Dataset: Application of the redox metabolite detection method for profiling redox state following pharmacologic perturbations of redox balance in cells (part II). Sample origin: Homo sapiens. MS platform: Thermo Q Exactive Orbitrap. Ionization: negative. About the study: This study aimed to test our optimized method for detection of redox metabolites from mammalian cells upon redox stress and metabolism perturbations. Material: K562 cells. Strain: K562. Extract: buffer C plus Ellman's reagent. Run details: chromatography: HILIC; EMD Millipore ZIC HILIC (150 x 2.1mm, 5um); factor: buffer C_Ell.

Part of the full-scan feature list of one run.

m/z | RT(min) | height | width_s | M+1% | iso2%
216.916 | 19.72 | 9.5e5 | 22 | - | -
172.926 | 19.72 | 5.0e5 | 22 | - | -
254.872 | 19.72 | 4.6e5 | 17 | - | -
260.906 | 19.72 | 3.4e5 | 25 | - | -
536.730 | 19.72 | 2.4e5 | 16 | 2 | 46
296.824 | 19.72 | 1.8e5 | 18 | - | -
516.682 | 19.72 | 1.7e5 | 14 | - | -
236.871 | 19.72 | 1.6e5 | 16 | - | -
111.009 | 19.72 | 1.5e5 | 43 | - | -
636.625 | 19.72 | 1.5e5 | 23 | - | -
752.558 | 19.72 | 1.4e5 | 20 | - | -
340.814 | 19.72 | 1.3e5 | 16 | - | -
97.984 | 19.72 | 1.2e5 | 20 | - | -
398.819 | 19.72 | 1.2e5 | 15 | - | -
890.470 | 19.72 | 1.1e5 | 20 | - | -
772.540 | 19.72 | 1.0e5 | 30 | - | -
242.895 | 19.72 | 8.8e4 | 13 | - | -
874.496 | 19.72 | 7.8e4 | 28 | - | -
774.539 | 19.72 | 7.0e4 | 30 | - | -
334.839 | 19.72 | 6.9e4 | 16 | - | -
196.926 | 19.72 | 6.9e4 | 11 | - | -
654.597 | 19.72 | 6.3e4 | 22 | - | -
91.022 | 19.76 | 7.7e5 | 33 | - | -
74.968 | 19.76 | 7.4e5 | 22 | - | -
612.645 | 19.76 | 5.2e5 | 20 | 12 | 60
650.600 | 19.76 | 3.6e5 | 18 | - | -
240.858 | 19.76 | 3.5e5 | 19 | - | -
568.653 | 19.76 | 3.0e5 | 18 | 3 | 60
652.598 | 19.76 | 2.5e5 | 18 | - | -
116.964 | 19.76 | 2.2e5 | 24 | - | -
392.785 | 19.76 | 1.8e5 | 16 | - | -
714.600 | 19.76 | 1.6e5 | 11 | - | -
750.560 | 19.76 | 1.6e5 | 22 | - | -
712.602 | 19.76 | 1.6e5 | 20 | - | -
434.737 | 19.76 | 1.3e5 | 19 | - | -
888.471 | 19.76 | 1.2e5 | 22 | - | -
616.641 | 19.76 | 1.2e5 | 13 | - | -
788.514 | 19.76 | 1.1e5 | 22 | - | -
141.974 | 19.76 | 1.1e5 | 26 | - | -
676.645 | 19.76 | 1.1e5 | 13 | - | -
134.970 | 19.76 | 1.1e5 | 17 | - | -
310.838 | 19.76 | 1.1e5 | 10 | - | -
790.513 | 19.76 | 9.8e4 | 17 | - | -
150.960 | 19.76 | 9.3e4 | 37 | - | -
636.689 | 19.76 | 9.0e4 | 15 | - | -
850.517 | 19.76 | 8.6e4 | 20 | - | -
460.754 | 19.76 | 7.4e4 | 17 | - | -
294.135 | 19.76 | 6.4e4 | 77 | - | -
474.730 | 19.80 | 7.3e5 | 19 | 5 | 46
432.738 | 19.80 | 7.0e5 | 19 | - | -
378.770 | 19.80 | 2.1e5 | 17 | - | -
574.687 | 19.80 | 2.1e5 | 16 | 23 | 47
598.668 | 19.80 | 1.3e5 | 22 | - | -
674.646 | 19.80 | 1.2e5 | 17 | - | -
155.919 | 19.80 | 1.2e5 | 20 | - | -
300.860 | 19.80 | 1.1e5 | 18 | - | -
254.863 | 19.80 | 1.1e5 | 30 | - | -
340.830 | 19.80 | 9.9e4 | 21 | - | -
696.628 | 19.80 | 7.7e4 | 17 | - | -
926.427 | 19.80 | 7.7e4 | 22 | - | -
156.920 | 19.80 | 7.5e4 | 20 | - | -
190.892 | 19.80 | 7.5e4 | 22 | - | -
202.902 | 19.80 | 7.5e4 | 11 | - | -
240.864 | 19.80 | 6.5e4 | 16 | - | -
210.882 | 19.80 | 6.4e4 | 17 | - | -
706.568 | 19.80 | 6.3e4 | 13 | - | -
431.744 | 19.82 | 6.0e4 | 19 | - | -
928.425 | 19.83 | 9.7e4 | 20 | - | -
221.155 | 19.83 | 8.9e4 | 45 | - | -
94.981 | 19.87 | 6.3e5 | 37 | - | -
162.954 | 19.87 | 1.2e5 | 26 | - | -
194.949 | 19.87 | 5.9e4 | 24 | - | -
174.924 | 19.87 | 5.5e4 | 11 | - | -
116.956 | 19.91 | 1.4e5 | 11 | - | -
156.940 | 19.91 | 7.4e4 | 13 | - | -
292.192 | 19.91 | 6.3e4 | 45 | - | -
94.993 | 19.94 | 6.0e5 | 22 | - | -
872.498 | 19.94 | 7.3e4 | 28 | - | -
394.966 | 19.94 | 7.0e4 | 5 | - | -
224.166 | 19.94 | 5.9e4 | 41 | - | -
100.986 | 20.09 | 3.9e5 | 7 | - | -
398.793 | 20.16 | 1.7e5 | 19 | - | -
482.737 | 20.18 | 5.8e4 | 18 | - | -
480.738 | 20.20 | 1.6e5 | 17 | - | -
520.731 | 20.20 | 6.3e4 | 13 | - | -
602.678 | 20.20 | 6.3e4 | 12 | - | -
235.122 | 20.23 | 3.1e5 | 66 | - | -
342.826 | 20.23 | 2.4e5 | 20 | 4 | 24
464.765 | 20.23 | 9.2e4 | 17 | - | -
382.819 | 20.25 | 1.1e5 | 19 | - | -
380.824 | 20.27 | 5.7e4 | 21 | - | -
298.877 | 20.29 | 9.4e4 | 26 | - | -
91.022 | 20.31 | 7.3e5 | 9 | - | -
143.108 | 20.31 | 5.1e5 | 28 | - | -
260.880 | 20.31 | 2.7e5 | 26 | - | -
326.852 | 20.31 | 1.4e5 | 25 | - | -
94.993 | 20.34 | 8.4e5 | 24 | - | -
216.931 | 20.34 | 8.4e4 | 37 | - | -
91.022 | 20.45 | 7.0e5 | 35 | - | -
94.981 | 20.45 | 6.2e5 | 26 | - | -
204.914 | 20.45 | 4.1e5 | 39 | - | -
121.030 | 20.49 | 3.4e5 | 91 | - | -
120.972 | 20.49 | 3.0e5 | 9 | - | -
90.971 | 20.49 | 2.5e5 | 59 | - | -
244.906 | 20.49 | 1.9e5 | 35 | - | -
282.903 | 20.49 | 1.1e5 | 34 | - | -
366.845 | 20.49 | 7.2e4 | 28 | - | -
210.927 | 20.49 | 5.7e4 | 39 | - | -
238.889 | 20.60 | 6.9e4 | 37 | - | -
122.968 | 20.67 | 1.8e5 | 26 | - | -
121.030 | 20.85 | 3.7e5 | 22 | - | -
